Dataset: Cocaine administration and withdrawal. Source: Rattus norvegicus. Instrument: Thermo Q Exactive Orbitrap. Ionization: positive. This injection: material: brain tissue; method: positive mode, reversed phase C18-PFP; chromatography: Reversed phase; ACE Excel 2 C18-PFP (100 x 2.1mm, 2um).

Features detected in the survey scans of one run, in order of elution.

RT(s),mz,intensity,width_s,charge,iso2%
344,353.4,1.2e5,2,1,-
344,640.3,5.5e4,16,-,-
344,882.0,5.1e4,8,1,-
344,615.2,4.6e4,3,-,-
344,298.2,4.1e4,3,-,-
344,366.3,3.5e4,3,-,-
344,864.9,3.2e4,6,1,-
344,165.0,8.4e4,9,-,-
344,871.5,7.8e4,22,-,-
344,114.2,6.8e4,13,-,-
344,315.1,6.3e4,2,-,-
344,191.2,6.0e4,13,-,-
344,548.3,5.8e4,2,1,-
344,288.5,5.3e4,2,-,-
344,538.3,4.9e4,4,-,-
344,449.6,4.8e4,3,-,-
344,903.9,4.7e4,11,-,-
344,607.4,4.4e4,9,-,-
344,329.9,4.3e4,2,-,-
344,906.1,4.0e4,8,-,-
344,697.7,3.8e4,12,-,-
344,539.3,3.2e4,6,-,-
344,157.2,3.2e4,12,-,-
344,626.3,3.1e4,3,-,-
344,479.3,3.0e4,7,-,-
345,608.4,1.1e5,21,-,-
345,167.1,1.0e5,23,-,-
345,196.9,3.1e4,12,-,-
345,882.5,3.1e4,3,-,-
345,879.4,3.0e4,3,-,-
345,361.3,5.4e4,4,-,-
345,164.4,3.4e4,7,-,-
346,380.7,1.4e5,2,1,-
346,721.2,9.4e4,3,1,15
346,308.2,5.7e4,3,-,-
346,440.1,3.6e4,4,-,-
346,372.3,3.3e4,4,-,-
346,383.4,3.2e4,4,-,-
346,880.3,3.2e4,4,1,-
347,307.4,3.0e4,4,-,-
347,300.2,1.4e5,2,1,-
347,689.2,6.7e4,8,-,-
347,329.3,4.9e4,3,-,-
347,324.3,4.3e4,2,-,-
348,315.2,6.0e4,3,-,-
348,363.2,5.0e4,2,-,-
348,282.9,4.7e4,5,-,-
348,314.4,3.5e4,8,-,-
348,797.9,3.1e4,3,-,-
348,196.0,3.6e4,9,-,-
349,332.1,6.0e4,3,-,-
349,288.3,4.5e4,5,-,-
349,920.5,3.6e4,16,-,-
349,274.3,3.2e4,6,-,-
349,239.3,3.1e4,18,-,-
349,186.1,8.8e4,18,-,-
350,96.2,5.5e4,5,-,-
350,923.7,3.7e4,3,-,-
350,615.2,2.9e4,5,-,-
351,845.5,5.7e4,18,-,-
351,374.2,4.2e4,2,-,-
351,160.3,3.6e4,15,-,-
351,641.0,3.5e4,3,-,-
351,698.3,3.2e4,5,-,-
351,467.0,3.2e4,4,-,-
351,369.4,1.1e5,19,-,-
351,598.7,8.2e4,2,-,-
351,633.4,7.1e4,3,1,-
351,377.1,6.3e4,3,-,-
351,639.8,5.1e4,11,-,-
351,632.3,4.6e4,4,-,-
351,408.3,4.5e4,3,-,-
351,665.6,4.5e4,10,-,-
351,875.6,4.3e4,8,1,-
351,714.1,3.8e4,4,-,-
351,600.6,3.7e4,6,1,-
351,744.3,3.7e4,5,1,-
351,405.5,3.4e4,4,-,-
351,597.5,2.9e4,5,-,-
351,870.5,1.4e5,18,-,-
351,815.7,6.3e4,2,1,-
351,416.5,5.9e4,4,-,-
351,691.2,5.0e4,9,-,-
351,894.4,4.8e4,16,1,-
351,613.6,4.7e4,5,-,-
351,904.1,4.0e4,8,-,-
351,284.4,3.4e4,2,-,-
351,397.2,3.4e4,3,-,-
351,695.6,3.2e4,4,-,-
352,614.2,6.2e4,5,-,-
352,104.3,5.9e4,6,-,-
352,793.2,3.2e4,3,1,-
352,610.3,7.2e4,18,-,-
352,907.6,3.3e4,2,-,-
352,970.6,2.9e4,4,-,-
353,621.2,8.4e4,2,1,-
353,609.4,7.5e4,18,-,-
353,619.5,6.2e4,2,1,-
353,603.3,5.3e4,3,-,-
353,920.0,5.1e4,3,-,-
